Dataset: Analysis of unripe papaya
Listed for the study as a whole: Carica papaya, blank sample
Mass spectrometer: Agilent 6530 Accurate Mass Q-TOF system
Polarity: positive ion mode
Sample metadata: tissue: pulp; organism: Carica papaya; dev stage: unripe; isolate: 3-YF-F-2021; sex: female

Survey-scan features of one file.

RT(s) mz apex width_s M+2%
1412 171.147 1.3e3 13 -
1413 182.967 1.3e3 2 -
1414 164.077 1.6e3 6 -
1415 240.130 1.4e3 5 -
1418 125.986 3.8e3 182 -
1418 112.006 1.9e3 50 -
1420 158.968 1.5e3 17 -
1422 221.073 2.6e3 9 -
1425 163.037 3.0e3 6 -
1426 299.181 1.9e3 5 -
1427 198.939 1.4e3 33 -
1433 158.967 1.4e3 9 -
1434 122.964 1.3e3 6 -
1434 128.023 1.3e3 18 -
1435 241.132 1.3e3 6 -
1436 291.179 2.9e3 6 -
1437 256.154 1.6e3 3 -
1437 182.971 1.3e3 4 -
1438 256.152 1.6e3 4 -
1438 107.071 1.3e3 9 -
1440 191.163 1.8e3 11 -
1440 182.970 1.4e3 6 -
1444 256.154 1.7e3 3 -
1445 143.000 2.3e3 31 -
1446 171.146 1.4e3 7 -
1449 182.971 1.4e3 3 -
1451 158.967 1.4e3 13 -
1453 343.293 1.9e3 5 -
1455 158.968 1.3e3 9 -
1456 271.173 2.0e3 8 -
1458 307.101 3.8e3 6 -
1458 223.987 1.9e3 29 -
1458 240.253 1.5e3 4 -
1458 284.184 1.3e3 5 -
1458 256.154 3.7e3 6 -
1458 105.033 1.7e3 6 -
1459 323.079 1.4e3 6 -
1459 57.034 1.3e3 7 -
1459 123.044 4.0e3 7 -
1460 128.023 1.3e3 9 -
1461 182.972 1.5e3 3 -
1465 223.171 1.3e3 8 -
1468 199.178 2.1e3 6 -
1471 158.968 1.5e3 17 -
1475 97.968 1.4e3 58 -
1477 84.960 3.5e3 309 -
1479 182.966 1.4e3 2 -
1480 198.939 1.3e3 29 -
1482 286.272 1.9e3 5 -
1482 225.194 2.1e3 4 -
1482 128.022 1.3e3 7 -
1486 228.316 1.3e3 4 -
1487 266.150 2.1e3 15 -
1488 193.156 1.6e3 9 -
1489 301.283 3.1e3 5 -
1489 211.169 1.4e3 2 -
1489 250.176 3.4e3 16 -
1489 158.967 1.4e3 6 -
1490 193.153 1.6e3 13 -
1491 240.130 2.3e3 19 -
1494 193.148 1.9e3 4 -
1495 230.246 3.7e3 5 -
1495 182.970 1.4e3 7 -
1496 112.006 2.0e3 61 -
1499 254.137 1.8e3 7 -
1500 270.168 1.5e3 13 -
1500 223.987 2.0e3 69 -
1501 277.083 1.5e3 25 -
1504 128.023 1.3e3 26 -
1505 182.971 1.3e3 5 -
1508 182.966 1.6e3 5 -
1510 240.132 1.6e3 1 -
1511 240.130 1.8e3 2 -
1512 240.132 1.7e3 5 -
1514 143.000 2.2e3 66 -
1515 152.036 1.3e3 35 -
1518 387.178 2.3e3 6 -
1519 270.169 1.6e3 12 -
1519 228.193 2.6e3 2 -
1519 158.970 1.3e3 4 -
1520 224.061 1.4e3 5 -
1522 238.114 3.6e3 5 -
1522 228.194 2.3e3 14 -
1523 259.093 1.4e3 4 -
1523 159.155 2.4e3 5 -
1523 254.138 4.2e3 7 -
1523 268.153 1.5e3 7 -
1525 205.143 1.6e3 12 -
1526 277.082 1.3e3 13 -
1526 107.070 1.4e3 5 -
1527 240.128 1.5e3 3 -
1527 182.967 1.4e3 3 -
1528 59.050 1.9e3 13 -
1530 184.132 2.2e3 6 -
1530 266.230 1.4e3 7 -
1530 128.023 1.3e3 22 -
1532 220.189 1.7e3 7 -
1537 200.236 2.2e3 6 -
1537 288.287 2.4e3 5 -
1539 158.968 1.3e3 7 -
1539 302.266 1.4e3 4 -
1540 237.116 1.6e3 3 -
1540 240.134 1.5e3 6 -
1540 270.169 1.4e3 20 -
1541 228.194 2.1e3 9 -
1541 205.140 1.4e3 1 -
1541 171.146 1.3e3 2 -
1544 198.939 1.3e3 11 -
1544 267.194 3.3e3 6 -
1544 171.147 1.3e3 10 -
1545 219.182 1.7e3 1 -
1545 205.142 1.6e3 11 -
1546 59.051 1.4e3 23 -
1549 240.130 1.4e3 10 -
1551 258.241 3.5e3 5 -
1552 182.968 1.6e3 3 -
1554 182.972 1.3e3 7 -
1558 112.007 1.8e3 23 -
1558 240.132 1.6e3 2 -
1559 225.194 2.5e3 6 -
1559 114.091 1.4e3 9 -
1560 261.109 3.7e3 17 -
1562 111.010 2.3e3 13 -
1562 228.194 2.0e3 21 -
1565 223.988 2.0e3 16 -
1565 168.049 2.8e3 10 -
1567 420.227 2.7e3 6 -
1567 514.246 2.6e3 8 -
1567 390.189 2.3e3 1 -
1567 433.237 2.0e3 7 -
1567 407.213 1.7e3 6 -
1568 147.065 2.1e3 6 -
1568 790.376 1.9e3 4 -
1568 370.170 1.6e3 5 -
1568 430.202 2.1e3 7 -
1568 455.152 2.0e3 4 27
1568 488.260 1.9e3 6 -
1568 205.078 1.7e3 5 -
1568 811.303 1.4e3 4 -
1569 795.334 1.5e3 3 -
1569 427.133 3.2e3 7 -
1569 129.053 2.1e3 7 -
1569 447.237 1.6e3 6 -
1570 128.023 1.3e3 10 -
1573 261.109 2.3e3 3 -
1573 143.000 1.7e3 7 -
1574 127.012 3.7e3 1 -
1575 111.996 1.6e3 3 -
1575 125.979 2.5e3 3 -
1575 117.084 1.3e3 3 -
1577 141.949 3.5e3 4 -
1577 112.001 1.4e3 2 -
1577 163.122 4.0e3 2 -
1577 172.158 2.5e3 2 -
1577 205.130 1.3e3 3 -
1578 409.160 3.0e3 3 -
1578 204.137 2.7e3 3 -
1579 172.168 2.6e3 4 -
1579 59.048 1.4e3 2 -
1580 205.140 1.4e3 1 -
1580 223.987 2.2e3 22 -
1582 84.960 2.7e3 122 -
1582 171.147 1.4e3 5 -
1582 112.007 1.5e3 5 -
1584 228.194 1.8e3 8 -
1584 59.051 1.4e3 13 -
1585 228.266 2.6e3 7 -
1587 111.010 1.9e3 82 -
1587 182.968 1.3e3 2 -
1588 141.958 3.7e3 130 -
1589 371.324 2.9e3 5 -
1589 228.194 1.8e3 16 -
1589 240.132 1.4e3 7 -
1589 205.139 1.9e3 4 -
1590 112.004 1.6e3 2 -
1591 114.092 1.5e3 5 -
1592 125.986 3.1e3 140 -
1596 425.133 3.8e3 5 13
1596 409.160 4.2e3 5 -
1597 418.220 2.9e3 5 -
1597 242.283 1.7e3 5 -
1598 404.206 1.4e3 2 -
1598 59.051 1.3e3 24 -
1600 261.108 3.4e3 141 -
1601 223.987 2.0e3 11 -
1602 330.262 1.8e3 5 -
1602 168.049 2.8e3 41 -
1603 182.969 1.4e3 3 -
1606 318.298 1.7e3 6 -
1607 171.147 1.4e3 21 -
1607 228.194 1.9e3 21 -
1611 223.989 1.4e3 4 -
1616 240.130 1.3e3 14 -
1617 178.057 1.4e3 6 -
1619 143.000 1.9e3 56 -
1621 59.051 1.4e3 14 -
1622 388.189 1.3e3 2 -
1622 387.177 3.9e3 8 -
1623 404.203 1.4e3 5 -
1624 112.006 1.9e3 51 -
